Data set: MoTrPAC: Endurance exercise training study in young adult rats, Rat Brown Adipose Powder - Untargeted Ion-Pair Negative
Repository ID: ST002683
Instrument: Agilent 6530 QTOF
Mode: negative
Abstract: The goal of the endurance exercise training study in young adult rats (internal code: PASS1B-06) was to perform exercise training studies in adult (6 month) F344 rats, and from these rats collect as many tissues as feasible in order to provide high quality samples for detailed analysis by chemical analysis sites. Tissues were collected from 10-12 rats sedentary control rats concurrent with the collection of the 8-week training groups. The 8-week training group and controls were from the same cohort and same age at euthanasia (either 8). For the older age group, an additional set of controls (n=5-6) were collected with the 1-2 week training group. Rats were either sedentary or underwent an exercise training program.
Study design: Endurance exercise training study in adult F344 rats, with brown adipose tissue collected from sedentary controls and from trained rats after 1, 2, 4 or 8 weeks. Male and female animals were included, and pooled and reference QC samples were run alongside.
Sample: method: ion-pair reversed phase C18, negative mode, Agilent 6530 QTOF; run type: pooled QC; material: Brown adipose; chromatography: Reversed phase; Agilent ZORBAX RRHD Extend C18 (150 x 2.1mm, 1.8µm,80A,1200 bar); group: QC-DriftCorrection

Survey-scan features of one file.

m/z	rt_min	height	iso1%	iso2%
486.220	2.21	9.7e3	31	-
480.202	2.21	8.6e3	29	-
436.243	2.21	7.5e3	-	-
530.190	2.21	7.2e3	34	-
430.223	2.21	6.8e3	31	-
562.205	2.21	5.2e3	41	-
189.097	2.21	5.2e3	-	-
536.206	2.21	4.6e3	-	-
498.175	2.21	4.4e3	38	53
639.298	2.21	4.3e3	-	-
568.223	2.21	4.0e3	-	-
683.265	2.21	4.0e3	-	-
644.207	2.21	3.7e3	-	-
405.105	2.21	3.1e3	-	-
492.240	2.21	3.1e3	-	-
783.223	2.21	3.0e3	-	-
509.104	2.21	3.0e3	-	-
392.152	2.21	2.9e3	-	-
361.142	2.21	2.8e3	-	-
548.153	2.21	2.8e3	51	-
665.303	2.21	2.6e3	-	-
715.281	2.21	2.4e3	-	-
620.122	2.21	2.3e3	-	-
454.214	2.21	2.3e3	-	-
589.194	2.21	2.2e3	-	-
289.184	2.23	6.9e3	-	-
491.133	2.23	6.0e3	-	-
339.163	2.23	4.5e3	-	-
427.102	2.23	4.0e3	37	67
633.279	2.23	3.8e3	49	-
469.137	2.23	3.1e3	-	-
733.246	2.23	3.0e3	-	-
689.281	2.23	2.8e3	-	-
651.250	2.23	2.6e3	-	-
451.164	2.23	2.5e3	-	-
304.103	2.25	9.0e3	15	-
354.082	2.25	6.0e3	-	-
457.180	2.25	2.8e3	-	-
398.061	2.25	2.6e3	-	-
507.158	2.25	2.6e3	-	-
473.062	2.26	3.2e3	-	-
467.045	2.26	2.9e3	-	-
250.952	2.26	2.9e3	-	-
236.003	2.26	2.7e3	-	-
325.041	2.28	7.2e3	-	-
290.944	2.28	2.7e3	-	-
463.013	2.30	4.4e3	-	-
326.988	2.30	3.8e3	-	-
462.093	2.30	2.5e3	-	-
380.090	2.30	2.4e3	-	-
616.089	2.31	3.1e3	-	-
539.006	2.31	2.5e3	-	-
548.036	2.31	2.3e3	-	-
546.041	2.33	5.9e3	-	-
472.051	2.33	3.1e3	-	-
371.082	2.33	2.4e3	-	-
610.076	2.33	2.4e3	-	-
294.095	2.35	8.7e3	-	-
376.098	2.35	5.7e3	-	-
605.159	2.35	4.1e3	-	-
499.068	2.35	3.6e3	-	-
458.102	2.35	3.5e3	-	-
541.130	2.36	9.1e3	27	41
523.157	2.36	8.7e3	29	-
676.234	2.36	5.2e3	-	-
390.050	2.36	3.3e3	-	-
308.045	2.36	3.0e3	-	-
682.256	2.36	2.8e3	-	-
289.080	2.36	2.8e3	-	-
670.215	2.36	2.6e3	-	-
594.230	2.38	9.3e3	27	-
132.923	2.38	9.0e3	-	-
671.322	2.38	7.9e3	26	-
417.065	2.38	7.3e3	38	-
215.065	2.38	7.0e3	-	-
270.005	2.38	6.5e3	-	-
600.249	2.38	6.2e3	-	-
748.415	2.38	4.6e3	-	-
529.176	2.38	4.5e3	-	-
461.122	2.38	4.4e3	-	-
465.146	2.38	4.4e3	-	-
618.223	2.38	4.1e3	-	-
534.213	2.38	3.4e3	-	-
753.328	2.38	3.2e3	-	-
271.006	2.38	3.0e3	-	-
771.298	2.38	2.9e3	-	-
723.220	2.38	2.8e3	-	-
613.204	2.38	2.7e3	-	-
457.125	2.38	2.7e3	-	-
487.089	2.38	2.5e3	-	-
841.263	2.38	2.4e3	-	-
439.052	2.38	2.4e3	-	-
700.230	2.38	2.4e3	-	-
610.199	2.38	2.3e3	-	-
691.293	2.38	2.3e3	-	-
459.125	2.40	1.2e4	-	-
447.172	2.40	1.1e4	-	-
665.304	2.40	1.1e4	27	-
454.216	2.40	1.0e4	32	40
607.292	2.40	9.6e3	29	38
136.107	2.40	9.3e3	-	-
536.219	2.40	8.6e3	27	46
742.396	2.40	8.4e3	30	-
588.114	2.40	8.0e3	35	45
683.275	2.40	7.8e3	34	49
736.377	2.40	7.8e3	51	-
423.083	2.40	7.2e3	26	-
570.142	2.40	5.6e3	35	-
689.295	2.40	5.4e3	-	-
383.142	2.40	5.4e3	35	49
760.369	2.40	5.3e3	40	47
747.307	2.40	5.1e3	-	-
277.083	2.40	5.1e3	-	-
535.111	2.40	5.0e3	-	-
371.188	2.40	4.9e3	-	-
907.427	2.40	4.5e3	-	-
594.134	2.40	4.4e3	42	39
606.182	2.40	4.3e3	36	44
836.353	2.40	4.3e3	41	52
677.254	2.40	3.9e3	-	-
889.454	2.40	3.7e3	-	-
310.151	2.40	3.7e3	-	-
303.043	2.40	3.7e3	-	-
246.028	2.40	3.7e3	-	-
588.212	2.40	3.5e3	-	-
563.167	2.40	3.4e3	-	-
432.032	2.40	3.3e3	-	-
368.077	2.40	3.3e3	-	-
759.259	2.40	3.2e3	-	-
677.341	2.40	3.2e3	-	-
446.190	2.40	3.1e3	-	-
606.281	2.40	2.9e3	-	-
547.152	2.40	2.9e3	-	-
381.139	2.40	2.9e3	-	-
696.275	2.40	2.8e3	-	-
681.271	2.40	2.5e3	-	-
729.238	2.40	2.4e3	-	-
913.445	2.40	2.3e3	-	-
306.050	2.41	8.8e3	-	-
595.338	2.41	8.3e3	-	-
754.349	2.41	6.8e3	34	45
524.265	2.41	5.7e3	-	-
561.170	2.41	5.7e3	-	-
549.215	2.41	5.5e3	-	-
694.207	2.41	4.7e3	39	52
435.038	2.41	4.6e3	35	70
765.279	2.41	4.3e3	41	53
741.190	2.41	4.3e3	47	65
614.201	2.41	4.1e3	49	-
659.286	2.41	4.1e3	-	-
558.163	2.41	3.8e3	-	-
818.380	2.41	3.7e3	61	-
452.211	2.41	3.7e3	-	-
288.180	2.41	3.6e3	-	-
110.025	2.41	3.6e3	-	-
895.473	2.41	3.5e3	-	-
714.247	2.41	3.5e3	-	-
688.188	2.41	3.3e3	-	-
748.326	2.41	3.2e3	-	-
375.120	2.41	3.2e3	-	-
613.311	2.41	3.1e3	-	-
741.287	2.41	3.1e3	-	-
830.332	2.41	3.0e3	-	-
505.087	2.41	2.9e3	-	-
702.289	2.41	2.9e3	-	-
824.400	2.41	2.9e3	-	-
686.278	2.41	2.9e3	-	-
605.283	2.41	2.9e3	-	-
445.193	2.41	2.8e3	-	-
402.158	2.41	2.7e3	-	-
303.943	2.41	2.7e3	-	-
747.212	2.41	2.7e3	-	-
362.000	2.41	2.6e3	-	-
317.102	2.41	2.5e3	-	-
989.430	2.41	2.5e3	-	-
299.138	2.41	2.4e3	-	-
448.281	2.41	2.4e3	-	-
567.189	2.41	2.4e3	-	-
720.264	2.41	2.4e3	-	-
441.055	2.41	2.4e3	-	-
415.026	2.41	2.3e3	-	-
918.357	2.41	2.3e3	-	-
604.081	2.41	2.3e3	-	-
609.192	2.41	2.3e3	-	-
612.203	2.43	8.4e3	-	-
114.934	2.43	6.3e3	-	-
576.159	2.43	5.6e3	-	-
218.111	2.43	4.0e3	-	-
430.078	2.43	3.4e3	-	-
442.156	2.43	3.4e3	-	-
842.373	2.43	2.8e3	-	-
537.109	2.43	2.5e3	-	-
670.119	2.43	2.3e3	-	-
200.056	2.43	2.3e3	-	-
517.041	2.45	4.1e3	-	-
617.113	2.45	3.9e3	-	-
517.139	2.45	3.5e3	-	-
625.201	2.45	3.2e3	-	-
776.211	2.45	3.0e3	-	-
770.190	2.45	3.0e3	-	-
